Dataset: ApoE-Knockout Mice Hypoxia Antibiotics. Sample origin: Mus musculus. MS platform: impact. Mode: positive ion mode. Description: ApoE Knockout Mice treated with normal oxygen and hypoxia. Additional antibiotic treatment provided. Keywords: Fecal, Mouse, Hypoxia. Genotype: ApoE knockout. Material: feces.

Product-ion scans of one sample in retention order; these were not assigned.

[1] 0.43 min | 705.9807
84.959 = 130 | 232.929 = 105 | 537.983 = 93 | 540.005 = 112 | 582.015 = 222 | 601.908 = 97 | 602.022 = 999 | 603.027 = 174 | 677.981 = 105 | 685.975 = 137 | 686.973 = 98 | 689.997 = 247 | 703.994 = 102 | 705.978 = 845

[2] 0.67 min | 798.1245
160.076 = 999 | 161.079 = 268 | 177.100 = 93 | 262.156 = 46 | 364.974 = 45 | 365.880 = 38 | 421.015 = 41 | 433.984 = 40 | 462.091 = 38 | 481.039 = 41 | 510.499 = 51 | 621.830 = 39 | 622.023 = 192 | 689.573 = 41

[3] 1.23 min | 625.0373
331.953 = 29 | 351.960 = 20 | 353.957 = 20 | 393.972 = 49 | 413.977 = 28 | 415.972 = 21 | 455.988 = 31 | 475.994 = 49 | 477.989 = 82 | 540.006 = 130 | 541.010 = 51 | 558.016 = 65 | 622.029 = 999 | 623.031 = 354

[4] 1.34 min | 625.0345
331.954 = 36 | 393.970 = 49 | 413.976 = 32 | 415.974 = 41 | 455.987 = 34 | 475.991 = 47 | 477.990 = 71 | 540.005 = 173 | 541.009 = 44 | 558.016 = 49 | 622.028 = 999 | 623.030 = 370

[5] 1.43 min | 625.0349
289.945 = 22 | 331.954 = 26 | 351.960 = 21 | 393.972 = 42 | 413.977 = 37 | 415.973 = 33 | 455.988 = 35 | 475.994 = 45 | 477.990 = 86 | 540.005 = 152 | 541.008 = 46 | 558.017 = 58 | 622.029 = 999 | 623.031 = 336

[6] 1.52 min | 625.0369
331.955 = 31 | 351.960 = 22 | 393.968 = 38 | 413.979 = 48 | 415.973 = 30 | 455.986 = 41 | 475.996 = 57 | 477.990 = 62 | 540.005 = 172 | 541.010 = 50 | 558.016 = 48 | 559.021 = 20 | 622.028 = 999 | 623.030 = 386

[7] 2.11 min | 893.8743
319.240 = 51 | 337.252 = 235 | 338.256 = 65 | 462.267 = 999 | 463.267 = 300 | 464.266 = 69 | 465.266 = 36 | 478.261 = 73 | 480.276 = 455 | 481.278 = 134 | 498.287 = 249 | 499.287 = 66 | 500.288 = 36 | 516.297 = 49

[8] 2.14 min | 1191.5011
337.254 = 110 | 462.266 = 999 | 463.270 = 305 | 464.268 = 76 | 480.277 = 773 | 481.280 = 240 | 498.288 = 598 | 499.290 = 187 | 516.297 = 130 | 1013.575 = 114 | 1014.577 = 65 | 1031.584 = 102 | 1111.542 = 92 | 1112.550 = 69

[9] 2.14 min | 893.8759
319.241 = 73 | 337.253 = 239 | 338.256 = 63 | 462.267 = 999 | 463.271 = 301 | 464.269 = 107 | 478.263 = 71 | 480.276 = 540 | 481.278 = 122 | 482.282 = 51 | 498.287 = 284 | 499.290 = 118 | 500.289 = 50 | 516.300 = 51

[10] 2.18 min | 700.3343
180.102 = 115 | 301.156 = 148 | 303.170 = 83 | 408.159 = 85 | 450.169 = 999 | 451.174 = 674 | 452.178 = 254 | 573.236 = 190 | 574.241 = 204 | 575.253 = 343 | 576.256 = 225 | 577.266 = 223 | 698.319 = 476 | 700.333 = 494

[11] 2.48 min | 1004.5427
337.253 = 186 | 355.249 = 85 | 460.249 = 93 | 462.268 = 999 | 463.267 = 399 | 464.281 = 284 | 478.259 = 187 | 479.269 = 122 | 480.276 = 645 | 481.278 = 318 | 482.282 = 101 | 498.285 = 407 | 499.291 = 179 | 514.280 = 110

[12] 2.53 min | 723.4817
147.116 = 73 | 159.118 = 108 | 161.132 = 96 | 251.181 = 232 | 269.191 = 392 | 270.193 = 83 | 297.185 = 85 | 313.179 = 98 | 315.194 = 160 | 337.251 = 169 | 355.264 = 999 | 356.267 = 336 | 373.271 = 545 | 391.283 = 92

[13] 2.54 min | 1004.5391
337.253 = 188 | 413.302 = 112 | 460.248 = 95 | 462.267 = 999 | 463.267 = 287 | 464.275 = 164 | 478.259 = 207 | 479.265 = 109 | 480.174 = 75 | 480.276 = 565 | 481.280 = 188 | 482.284 = 87 | 498.287 = 333 | 499.292 = 191

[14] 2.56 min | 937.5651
181.120 = 88 | 355.262 = 684 | 356.266 = 85 | 373.274 = 330 | 391.288 = 156 | 395.295 = 290 | 396.289 = 153 | 397.309 = 278 | 398.310 = 114 | 405.260 = 90 | 413.305 = 999 | 414.310 = 291 | 415.316 = 551 | 431.320 = 84

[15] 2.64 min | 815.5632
207.139 = 109 | 233.158 = 115 | 335.236 = 112 | 343.262 = 137 | 353.248 = 397 | 355.264 = 999 | 356.267 = 256 | 371.256 = 315 | 373.272 = 595 | 374.274 = 149 | 389.269 = 647 | 390.270 = 200 | 391.281 = 179 | 407.278 = 109

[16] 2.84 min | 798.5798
184.077 = 178 | 309.257 = 174 | 327.265 = 156 | 337.253 = 245 | 355.263 = 793 | 356.270 = 180 | 357.275 = 191 | 371.257 = 195 | 373.272 = 961 | 374.277 = 202 | 391.284 = 793 | 392.288 = 159 | 411.250 = 472 | 413.266 = 999

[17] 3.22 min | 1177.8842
339.269 = 44 | 357.280 = 999 | 358.283 = 200 | 359.286 = 26 | 375.289 = 116 | 376.293 = 31 | 785.590 = 78 | 786.593 = 38

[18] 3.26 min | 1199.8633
411.252 = 22 | 413.266 = 778 | 414.269 = 192 | 415.282 = 999 | 416.285 = 325 | 417.286 = 51 | 433.292 = 291 | 434.297 = 57 | 805.562 = 37 | 807.572 = 140 | 808.572 = 82 | 809.574 = 26

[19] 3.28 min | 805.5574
355.262 = 25 | 357.280 = 35 | 373.271 = 20 | 411.249 = 62 | 413.266 = 999 | 414.269 = 262 | 415.280 = 241 | 416.284 = 42 | 433.291 = 73

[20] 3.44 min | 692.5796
180.102 = 34 | 184.071 = 34 | 211.208 = 66 | 252.271 = 61 | 264.266 = 79 | 265.253 = 35 | 265.278 = 37 | 282.189 = 34 | 282.279 = 999 | 283.284 = 258 | 284.289 = 77 | 300.290 = 121 | 301.294 = 39 | 357.281 = 56

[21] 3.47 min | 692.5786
82.064 = 26 | 135.114 = 35 | 211.206 = 37 | 217.121 = 28 | 252.267 = 62 | 253.274 = 28 | 264.270 = 39 | 265.248 = 31 | 282.280 = 999 | 283.281 = 181 | 284.285 = 52 | 300.286 = 100 | 301.287 = 67 | 302.304 = 28

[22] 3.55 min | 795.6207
104.107 = 211 | 184.074 = 798 | 185.078 = 57 | 258.111 = 35 | 282.278 = 61 | 313.274 = 35 | 478.327 = 137 | 479.334 = 44 | 496.216 = 24 | 496.339 = 999 | 496.446 = 22 | 497.341 = 232 | 498.347 = 121 | 518.328 = 33

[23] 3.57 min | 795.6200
104.107 = 258 | 105.110 = 20 | 184.074 = 602 | 185.078 = 54 | 258.110 = 23 | 282.278 = 26 | 478.329 = 87 | 496.339 = 999 | 497.341 = 235 | 498.347 = 78

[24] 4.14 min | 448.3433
79.053 = 116 | 85.030 = 238 | 91.055 = 226 | 93.071 = 205 | 95.084 = 130 | 105.070 = 120 | 109.099 = 154 | 133.102 = 132 | 135.118 = 120 | 144.082 = 137 | 145.102 = 123 | 149.097 = 166 | 280.302 = 156 | 448.338 = 999

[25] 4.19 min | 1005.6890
104.108 = 161 | 184.074 = 374 | 185.080 = 35 | 258.115 = 31 | 341.305 = 40 | 480.343 = 49 | 481.340 = 44 | 482.324 = 29 | 487.281 = 46 | 506.360 = 50 | 524.370 = 999 | 525.373 = 263 | 526.375 = 52 | 546.353 = 95

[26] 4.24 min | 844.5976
104.107 = 326 | 105.107 = 38 | 146.982 = 101 | 184.073 = 28 | 341.304 = 71 | 342.312 = 25 | 443.252 = 22 | 487.278 = 785 | 488.283 = 282 | 489.286 = 31 | 546.228 = 28 | 546.351 = 999 | 547.356 = 396 | 548.360 = 77

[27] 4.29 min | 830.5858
104.107 = 363 | 105.111 = 36 | 146.983 = 34 | 184.075 = 48 | 341.304 = 47 | 487.279 = 800 | 488.281 = 277 | 489.286 = 35 | 546.352 = 999 | 547.354 = 273 | 548.360 = 65

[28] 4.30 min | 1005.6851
104.105 = 116 | 184.074 = 285 | 185.077 = 26 | 258.113 = 24 | 341.304 = 20 | 480.346 = 24 | 487.274 = 31 | 506.362 = 56 | 524.370 = 999 | 525.375 = 359 | 526.372 = 63 | 546.351 = 45 | 547.352 = 38

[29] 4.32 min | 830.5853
86.097 = 27 | 104.107 = 351 | 105.110 = 37 | 146.982 = 61 | 184.075 = 39 | 341.299 = 49 | 487.280 = 812 | 488.284 = 232 | 546.352 = 999 | 547.354 = 340 | 548.353 = 67

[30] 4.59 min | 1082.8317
146.983 = 311 | 164.995 = 58 | 577.521 = 67 | 578.523 = 63 | 599.432 = 52 | 599.498 = 212 | 600.505 = 95 | 722.478 = 51 | 723.493 = 345 | 724.497 = 157 | 780.548 = 102 | 782.564 = 999 | 783.570 = 519 | 784.565 = 127

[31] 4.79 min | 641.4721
220.035 = 27 | 249.163 = 27 | 274.072 = 25 | 341.178 = 21 | 343.222 = 999 | 344.225 = 200 | 345.235 = 110

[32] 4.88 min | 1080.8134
146.982 = 317 | 184.074 = 41 | 577.513 = 91 | 599.501 = 251 | 600.502 = 136 | 723.492 = 260 | 724.493 = 121 | 725.505 = 48 | 780.553 = 83 | 780.852 = 46 | 781.552 = 46 | 782.565 = 999 | 783.570 = 467 | 784.572 = 102

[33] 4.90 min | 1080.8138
86.098 = 57 | 146.983 = 285 | 147.008 = 48 | 577.519 = 108 | 578.520 = 56 | 599.501 = 319 | 600.508 = 108 | 723.493 = 386 | 724.497 = 186 | 780.547 = 82 | 781.556 = 53 | 782.566 = 999 | 783.568 = 651 | 784.574 = 101

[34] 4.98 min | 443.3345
85.031 = 44 | 102.092 = 62 | 157.071 = 44 | 165.094 = 88 | 166.159 = 49 | 175.085 = 45 | 204.090 = 44 | 283.266 = 63 | 284.266 = 57 | 300.288 = 100 | 340.325 = 129 | 341.324 = 44 | 441.305 = 68 | 443.334 = 999

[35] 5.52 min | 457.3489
95.089 = 69 | 105.070 = 81 | 107.082 = 67 | 119.087 = 69 | 121.090 = 67 | 162.017 = 69 | 165.090 = 67 | 181.067 = 93 | 183.121 = 127 | 187.064 = 67 | 205.121 = 75 | 211.137 = 67 | 455.395 = 85 | 457.348 = 999

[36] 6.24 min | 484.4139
81.071 = 37 | 161.133 = 47 | 187.040 = 34 | 194.121 = 34 | 196.133 = 100 | 208.136 = 134 | 414.232 = 64 | 436.391 = 46 | 464.305 = 47 | 464.390 = 233 | 465.391 = 106 | 466.372 = 33 | 482.399 = 549 | 484.414 = 999

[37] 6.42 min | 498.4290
125.003 = 58 | 145.068 = 61 | 164.141 = 59 | 176.150 = 61 | 184.076 = 69 | 188.133 = 63 | 202.106 = 58 | 222.151 = 88 | 328.193 = 63 | 343.242 = 61 | 495.416 = 80 | 495.570 = 81 | 496.415 = 129 | 498.431 = 999

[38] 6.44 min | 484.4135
85.064 = 27 | 124.109 = 27 | 136.111 = 26 | 162.129 = 90 | 175.146 = 29 | 196.135 = 79 | 196.174 = 25 | 200.166 = 25 | 208.135 = 120 | 240.177 = 30 | 464.388 = 106 | 465.389 = 50 | 482.396 = 180 | 484.415 = 999

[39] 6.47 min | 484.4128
109.088 = 40 | 121.101 = 58 | 150.128 = 64 | 162.124 = 81 | 196.134 = 116 | 203.072 = 57 | 206.122 = 38 | 208.133 = 120 | 209.137 = 47 | 427.358 = 39 | 464.392 = 76 | 465.389 = 44 | 482.399 = 234 | 484.413 = 999

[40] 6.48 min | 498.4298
93.066 = 55 | 135.116 = 49 | 147.119 = 52 | 164.146 = 85 | 176.144 = 107 | 210.151 = 53 | 222.150 = 113 | 223.033 = 52 | 223.158 = 62 | 359.664 = 48 | 452.421 = 58 | 453.400 = 48 | 496.416 = 81 | 498.428 = 999

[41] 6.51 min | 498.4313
103.053 = 64 | 109.018 = 67 | 116.105 = 57 | 125.003 = 62 | 150.124 = 56 | 160.113 = 73 | 176.142 = 76 | 184.072 = 86 | 189.033 = 79 | 201.083 = 67 | 210.151 = 125 | 222.152 = 120 | 229.144 = 61 | 498.430 = 999

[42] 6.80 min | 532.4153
99.064 = 64 | 131.091 = 65 | 144.101 = 125 | 177.111 = 55 | 191.186 = 57 | 198.128 = 85 | 202.104 = 68 | 244.133 = 143 | 245.139 = 88 | 256.125 = 88 | 278.210 = 67 | 399.244 = 59 | 530.395 = 91 | 532.412 = 999

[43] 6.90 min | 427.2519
165.093 = 317 | 179.003 = 354 | 194.997 = 248 | 197.012 = 305 | 198.992 = 313 | 213.006 = 565 | 214.984 = 385 | 229.001 = 436 | 231.016 = 270 | 232.998 = 610 | 247.013 = 999 | 265.076 = 281 | 281.074 = 225 | 427.250 = 325

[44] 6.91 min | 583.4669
140.068 = 57 | 203.146 = 58 | 219.128 = 57 | 219.175 = 999 | 220.179 = 309 | 261.177 = 55 | 271.146 = 75 | 284.184 = 54 | 299.141 = 493 | 300.145 = 85 | 475.983 = 61 | 537.447 = 54 | 557.997 = 57 | 580.663 = 54

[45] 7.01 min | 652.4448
95.085 = 46 | 184.072 = 55 | 210.119 = 47 | 218.154 = 999 | 219.158 = 104 | 220.160 = 58 | 258.188 = 85 | 271.213 = 44 | 435.213 = 68 | 435.300 = 932 | 436.303 = 238 | 437.312 = 57 | 509.455 = 45 | 650.434 = 51

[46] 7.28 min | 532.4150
148.072 = 65 | 160.126 = 70 | 185.103 = 72 | 198.118 = 78 | 244.137 = 166 | 256.133 = 131 | 270.163 = 74 | 307.114 = 200 | 363.170 = 261 | 364.148 = 67 | 364.175 = 72 | 419.227 = 109 | 487.422 = 98 | 532.415 = 999

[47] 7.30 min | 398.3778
81.072 = 101 | 95.046 = 89 | 110.097 = 146 | 120.070 = 77 | 122.095 = 176 | 123.102 = 74 | 135.117 = 87 | 181.150 = 82 | 196.121 = 74 | 214.105 = 74 | 315.211 = 84 | 396.359 = 158 | 396.416 = 49 | 398.375 = 999

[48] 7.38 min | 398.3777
95.077 = 89 | 107.085 = 75 | 110.082 = 92 | 122.095 = 205 | 149.121 = 72 | 167.110 = 92 | 175.145 = 84 | 196.082 = 72 | 197.056 = 63 | 258.116 = 84 | 263.128 = 72 | 287.284 = 77 | 396.362 = 239 | 398.379 = 999

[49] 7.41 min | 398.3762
91.053 = 80 | 95.087 = 77 | 96.082 = 178 | 110.100 = 117 | 122.098 = 106 | 130.083 = 89 | 130.160 = 80 | 136.083 = 87 | 151.135 = 87 | 204.147 = 87 | 219.184 = 80 | 248.246 = 80 | 396.361 = 106 | 398.380 = 999

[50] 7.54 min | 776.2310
167.055 = 308 | 184.074 = 567 | 223.064 = 465 | 225.046 = 191 | 297.079 = 219 | 299.061 = 493 | 300.063 = 252 | 355.070 = 999 | 356.069 = 267 | 357.061 = 264 | 359.026 = 686 | 371.103 = 343 | 372.103 = 191 | 429.088 = 455

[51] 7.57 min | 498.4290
149.135 = 86 | 164.145 = 73 | 176.152 = 77 | 201.114 = 106 | 204.133 = 90 | 216.149 = 70 | 222.153 = 161 | 236.235 = 103 | 250.254 = 92 | 386.355 = 77 | 386.384 = 70 | 478.358 = 70 | 495.563 = 81 | 498.431 = 999

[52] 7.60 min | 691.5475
97.099 = 76 | 113.066 = 81 | 115.039 = 109 | 117.090 = 85 | 218.153 = 81 | 290.300 = 90 | 348.287 = 154 | 353.270 = 199 | 357.293 = 85 | 393.243 = 76 | 651.386 = 76 | 670.504 = 90 | 673.273 = 76 | 691.544 = 999

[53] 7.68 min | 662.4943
95.077 = 100 | 118.027 = 136 | 177.087 = 92 | 265.251 = 103 | 268.269 = 138 | 305.159 = 106 | 334.282 = 98 | 374.251 = 103 | 388.244 = 98 | 482.313 = 92 | 577.481 = 92 | 594.504 = 999 | 595.513 = 383 | 596.513 = 109

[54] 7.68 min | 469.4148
258.216 = 77 | 316.255 = 90 | 326.270 = 77 | 423.350 = 82 | 451.423 = 88 | 469.414 = 999

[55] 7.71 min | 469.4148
109.101 = 61 | 165.093 = 59 | 207.101 = 66 | 213.118 = 56 | 218.159 = 54 | 234.133 = 54 | 409.407 = 59 | 439.401 = 42 | 466.381 = 61 | 469.415 = 999

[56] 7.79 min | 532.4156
143.082 = 70 | 166.085 = 70 | 187.106 = 106 | 198.128 = 104 | 206.152 = 70 | 210.129 = 108 | 244.128 = 72 | 245.139 = 65 | 256.133 = 399 | 257.140 = 70 | 270.154 = 74 | 380.343 = 70 | 382.334 = 83 | 532.413 = 999

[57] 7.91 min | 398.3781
93.061 = 43 | 95.067 = 50 | 96.076 = 59 | 110.095 = 101 | 111.104 = 43 | 119.084 = 43 | 122.094 = 326 | 124.114 = 58 | 145.051 = 44 | 148.118 = 47 | 163.184 = 44 | 177.171 = 46 | 396.367 = 109 | 398.377 = 999
